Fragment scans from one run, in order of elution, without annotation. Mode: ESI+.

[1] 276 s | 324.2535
     Ion m/z    rel. int.
    115.0597         19.4
    205.0839         19.8
    207.2123         16.0
    227.2729         22.4
    231.0138         10.1
    233.7924         18.6
    236.0186         11.8
    241.0925         21.5
    263.0302         15.6
    265.0218         17.7
    265.1352         23.2
    266.1405         14.8
    279.1436         16.5
    281.0917         13.5
    285.2805         55.7
    285.3142         15.6
    286.2917         22.4
    324.2491        100.0

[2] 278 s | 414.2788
     Ion m/z    rel. int.
     77.9847         78.6
    209.1215         67.9
    248.9380         82.2
    283.1540         60.7
    298.2015         98.3
    321.0431         66.1
    323.0606         75.0
    329.2918         66.1
    331.1866        100.0
    353.0078         53.6
    354.1264         57.1
    357.0005         55.4
    374.1998         73.2
    376.9994         67.9
    379.9608         53.6
    384.7815         60.7
    403.3687         73.2
    412.3135         75.0

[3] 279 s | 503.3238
     Ion m/z    rel. int.
    104.1027          5.3
    117.0877          7.3
    133.0848          6.1
    163.8568          6.5
    175.1322          5.6
    177.0089          4.9
    180.0797          5.5
    227.1327          5.1
    233.1766          6.1
    380.1817          5.5
    435.9763          5.0
    442.2950          7.4
    447.4175          4.9
    465.2949          5.0
    468.1535          6.9
    492.3260          4.9
    501.2446          5.1
    503.3185        100.0

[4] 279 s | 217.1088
     Ion m/z    rel. int.
    118.0392         97.7
    130.9973         63.6
    158.1484         29.5
    161.0872         70.4
    165.0049        100.0
    193.0444         81.9
    194.9706         38.6
    198.0248         93.2
    202.7936         86.4
    205.0326         27.3

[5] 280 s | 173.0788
     Ion m/z    rel. int.
     86.9995         22.2
    118.9858         17.3
    122.0944         20.4
    128.9399         17.3
    128.9828         22.7
    131.9281         24.0
    132.0081         21.8
    153.9651         19.6
    158.0884         16.4
    171.1390         21.8
    173.0784        100.0

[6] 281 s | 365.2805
     Ion m/z    rel. int.
    160.1314          9.3
    169.0318          7.5
    175.1342          7.9
    197.0794          7.5
    223.2027          8.9
    250.9354          7.5
    259.0181          8.7
    262.2205          9.3
    269.2788          9.7
    287.0106          8.1
    307.2751          8.3
    317.1331          8.5
    319.1348          7.7
    321.1819          9.3
    321.2909          7.9
    363.1812         14.6
    363.2229          8.5
    365.2757        100.0

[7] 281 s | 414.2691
     Ion m/z    rel. int.
    159.1208         68.9
    167.0740         60.7
    248.1286         60.7
    278.2267         67.2
    280.0085         59.0
    313.2297         78.7
    357.0077         67.2
    357.9294         81.9
    358.7430        100.0
    368.1771         73.8
    372.2007         78.7
    373.9609         80.3
    374.1957         59.0
    380.2010         68.9
    394.2729         62.3
    396.2706         70.5
    403.1926         86.9
    411.2351         64.0

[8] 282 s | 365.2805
     Ion m/z    rel. int.
    108.9949          8.4
    130.8859          7.1
    156.1755          8.3
    194.1742          8.3
    196.0948          8.6
    225.1035          7.3
    240.2345          7.1
    258.0842          6.5
    262.2140         20.4
    262.2919          7.9
    304.9951          6.9
    305.0403          7.7
    307.2684          8.6
    308.2773         12.2
    310.2964          9.4
    332.2558          7.7
    363.1815          7.3
    365.2768        100.0

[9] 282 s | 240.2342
     Ion m/z    rel. int.
     83.0568         40.2
     98.0224         37.1
    111.1241         27.3
    113.1363         39.4
    166.1675         13.6
    168.1355         27.3
    185.0292         50.0
    186.1026         30.3
    189.8948         30.3
    196.9735         10.6
    213.1171         26.5
    216.9188         23.5
    221.1002         31.8
    227.0662         18.9
    240.2326        100.0

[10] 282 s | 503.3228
     Ion m/z    rel. int.
    134.9970         22.7
    136.0835         25.6
    145.0901         34.9
    151.0730         33.7
    159.0883         23.3
    174.0328         32.0
    261.1845         29.7
    281.1654         33.1
    285.0759         25.0
    343.9228         23.8
    344.8976         25.0
    365.2777         28.5
    413.2559         24.4
    424.8477         23.8
    441.2953         41.9
    441.4697         30.8
    469.3559         23.8
    503.3189        100.0

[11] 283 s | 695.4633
     Ion m/z    rel. int.
    115.9559         85.8
    196.8311         92.9
    200.1334         69.6
    206.0826         69.6
    245.1352         69.6
    265.1646         75.0
    267.1447         76.8
    333.2104         89.3
    365.2777         82.2
    379.2243         82.2
    410.9976         91.1
    430.9103         94.7
    439.2192         96.4
    531.1237        100.0
    578.9750         78.6
    637.1000        100.0
    654.6519         71.4
    676.7006         75.0

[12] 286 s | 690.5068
     Ion m/z    rel. int.
    115.0704         90.9
    202.1056        100.0
    213.0356         70.9
    271.0188         83.6
    315.1661         67.3
    317.2147         63.6
    326.1039         74.6
    419.3164         67.3
    464.8915         69.1
    504.7611         90.9
    535.3090         63.6
    537.7886         78.2
    541.2272         67.3
    541.8847         80.0
    568.0577         63.6
    574.5352         70.9
    628.4753         85.4
    665.1912         85.4

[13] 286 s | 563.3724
     Ion m/z    rel. int.
     82.1182         23.0
    177.0565         27.1
    227.1320         28.6
    258.1766         25.0
    263.0237         23.0
    270.0958         23.5
    281.0484         28.6
    311.0677         24.5
    356.8837         26.0
    372.1432         21.9
    435.2786         28.1
    533.2164         23.0
    548.3281         22.4
    556.5733         24.0
    556.8362         24.0
    561.2633         39.3
    561.3375         54.1
    563.3699        100.0

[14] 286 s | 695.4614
     Ion m/z    rel. int.
    156.9471         76.6
    172.1061         75.0
    181.0155         63.3
    332.9958         73.3
    391.3508         76.6
    452.9100         71.7
    457.0779         70.0
    474.8375         66.6
    510.6074         68.3
    516.4511         66.6
    521.1873         70.0
    562.9995        100.0
    570.1796         71.7
    577.9984         68.3
    582.1484         73.3
    630.1127         70.0
    662.9864         65.0
    674.4607         65.0

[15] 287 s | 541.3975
     Ion m/z    rel. int.
    171.0063         47.9
    194.0299         56.4
    233.1691         61.7
    245.1444         48.9
    291.1923         47.9
    318.9003         47.9
    319.2309         48.9
    359.1390         53.2
    359.2068         53.2
    364.1109         56.4
    480.4747         85.1
    481.9356         57.5
    500.9996        100.0
    509.5513         53.2
    509.9900         56.4
    527.5205         52.1
    533.0327         48.9
    539.2294         51.1

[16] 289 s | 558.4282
     Ion m/z    rel. int.
    102.0704         76.5
    117.0900         55.9
    119.0858         73.5
    175.1265         58.8
    176.8979         66.2
    233.1802         72.1
    249.0920         58.8
    254.9420         57.4
    309.2284         58.8
    341.2417         72.1
    377.2508         64.7
    381.2342         61.8
    429.1114         69.1
    433.2762         95.6
    463.6958         72.1
    500.1497         88.2
    539.8260         77.9
    541.3950        100.0

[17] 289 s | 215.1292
     Ion m/z    rel. int.
    105.0405         56.6
    105.0521        100.0
    105.8807         56.6
    106.0589         52.6
    139.9828         46.0
    174.9897         43.4
    184.1074         76.3

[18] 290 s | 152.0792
     Ion m/z    rel. int.
     95.0489         49.5
     95.0954          9.5
    102.0443         56.8
    105.0306        100.0
    111.0508         50.5
    112.0322         54.7
    132.0632         48.4
    133.0069         86.3
    133.0781         43.2
    138.0193         37.9
    150.0743         57.9
    150.1280         18.9

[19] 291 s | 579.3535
     Ion m/z    rel. int.
    287.1421         29.0
    297.0342         35.5
    303.2876         37.4
    345.1782         31.0
    346.1956         39.4
    347.1617         34.2
    349.1191         29.0
    354.2348         31.6
    381.1677         32.3
    481.9311         29.7
    505.3468         31.0
    506.2732         29.7
    554.9877         28.4
    565.8309         27.7
    567.8538         27.1
    576.3203         29.7
    577.3526         46.5
    579.3525        100.0

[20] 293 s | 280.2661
     Ion m/z    rel. int.
    120.0778         10.5
    126.1086         17.5
    128.1052         10.5
    145.1211         16.0
    171.0140          9.9
    197.1884         13.7
    217.0417         17.8
    219.8974         14.6
    220.9313         14.9
    221.0319         16.0
    221.1161         13.4
    237.1938         12.8
    247.1672          9.9
    248.2319         14.0
    250.2593         11.7
    251.2570         21.3
    262.2561         12.5
    280.2651        100.0

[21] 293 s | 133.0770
     Ion m/z    rel. int.
     82.9588          8.5
     87.1016         43.2
     98.0991         34.7
    104.0499         37.3
    105.0535         34.7
    107.8614         42.4
    112.0130         34.7
    118.0607         32.2
    121.9669         41.5
    131.0611         45.8
    133.0758        100.0

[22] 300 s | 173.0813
     Ion m/z    rel. int.
     94.8607         32.0
    112.1142         28.1
    112.9775         39.1
    132.1613         34.4
    133.0756         29.7
    153.0923         23.4
    154.9740         28.9
    158.1234         35.2
    159.0706         24.2
    159.0932         41.4
    171.0686         42.2
    171.1155         32.8
    173.0782        100.0

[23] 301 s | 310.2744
     Ion m/z    rel. int.
    125.1317         25.5
    146.0717         20.1
    175.0235         24.8
    175.0762         25.5
    177.0087         26.9
    193.9992         22.8
    237.1140         24.8
    258.8626         19.5
    260.9686         16.1
    277.1787         35.6
    295.1850         26.9
    308.0986         23.5
    310.2734        100.0

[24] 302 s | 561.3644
     Ion m/z    rel. int.
    120.0865         83.0
    205.8767         75.5
    213.1139         77.4
    229.1394        100.0
    229.9262         73.6
    237.1386         73.6
    245.1068         79.3
    266.9135        100.0
    269.0078         73.6
    277.1689         79.3
    353.1682         75.5
    397.2177         81.2
    452.0378         84.9
    458.6955         75.5
    471.1674         88.7
    519.0269        100.0
    543.3099         83.0
    559.3380         75.5

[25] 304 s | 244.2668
     Ion m/z    rel. int.
    117.0661         17.7
    124.1211         33.8
    132.9632         35.3
    143.1074         36.8
    196.1670         28.7
    204.0251         30.9
    208.0867         30.2
    242.1688         35.3
    244.2663        100.0

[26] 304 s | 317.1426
     Ion m/z    rel. int.
    123.1189         43.4
    203.0997         36.9
    205.8853          9.0
    213.1342         19.7
    214.0241         45.1
    244.9978         41.0
    257.1608         39.4
    257.8058         12.3
    259.8802          9.8
    269.0535         45.1
    273.9419         36.1
    277.2451         33.6
    294.1434         29.5
    299.1985         28.7
    315.1483         29.5
    315.1836         22.1
    315.2323        100.0
    317.1437         19.7

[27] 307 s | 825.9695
     Ion m/z    rel. int.
    336.1837         17.8
    437.1997         34.4
    442.2928         20.6
    518.2380         21.7
    518.9540         19.8
    609.2741         19.0
    681.8176         19.0
    693.9541         19.4
    710.7513         17.8
    729.9120         23.7
    742.1280         22.5
    748.9191         17.8
    761.1608         19.4
    778.0961         18.6
    823.4639         26.1
    824.1545         17.4
    824.4633         21.3
    825.9637        100.0

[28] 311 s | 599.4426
     Ion m/z    rel. int.
     99.0809          9.9
    117.0899         67.2
    128.8538         11.6
    153.1438          9.9
    175.1324        100.0
    176.1374         18.2
    233.1748         58.5
    234.1852         22.8
    251.1873         10.8
    291.2179         30.4
    349.2572         16.5
    395.1974         10.8
    397.2213         11.2
    407.2949         10.4
    413.2112         15.6
    433.4575         11.2
    595.2452         12.5
    599.4366         42.7

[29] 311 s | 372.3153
     Ion m/z    rel. int.
    109.1048         11.2
    131.0040         12.0
    191.1165          8.6
    199.1966          8.3
    253.2156         24.6
    254.2397         11.2
    257.0107         15.8
    269.2459         12.6
    291.1172         14.9
    293.8975          8.0
    305.6794         16.0
    313.1976         11.5
    315.1091         10.0
    317.2426         10.3
    337.2096          9.5
    355.0737         10.9
    370.2924         12.0
    372.3100        100.0

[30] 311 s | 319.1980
     Ion m/z    rel. int.
    109.0986         67.6
    152.9887         69.1
    167.0687         64.7
    173.1961         22.0
    187.0616         73.5
    203.1136        100.0
    228.9796         44.1
    245.0848         91.2
    257.0521         69.1
    259.0210         23.5
    271.1200         69.1
    275.1615         33.8
    277.2448         61.8
    287.1114         41.2
    290.7370         32.3
    300.8284         50.0
    301.2323         61.8
    317.2107         45.6

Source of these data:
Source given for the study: Homo sapiens
Mass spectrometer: maXis
Preparation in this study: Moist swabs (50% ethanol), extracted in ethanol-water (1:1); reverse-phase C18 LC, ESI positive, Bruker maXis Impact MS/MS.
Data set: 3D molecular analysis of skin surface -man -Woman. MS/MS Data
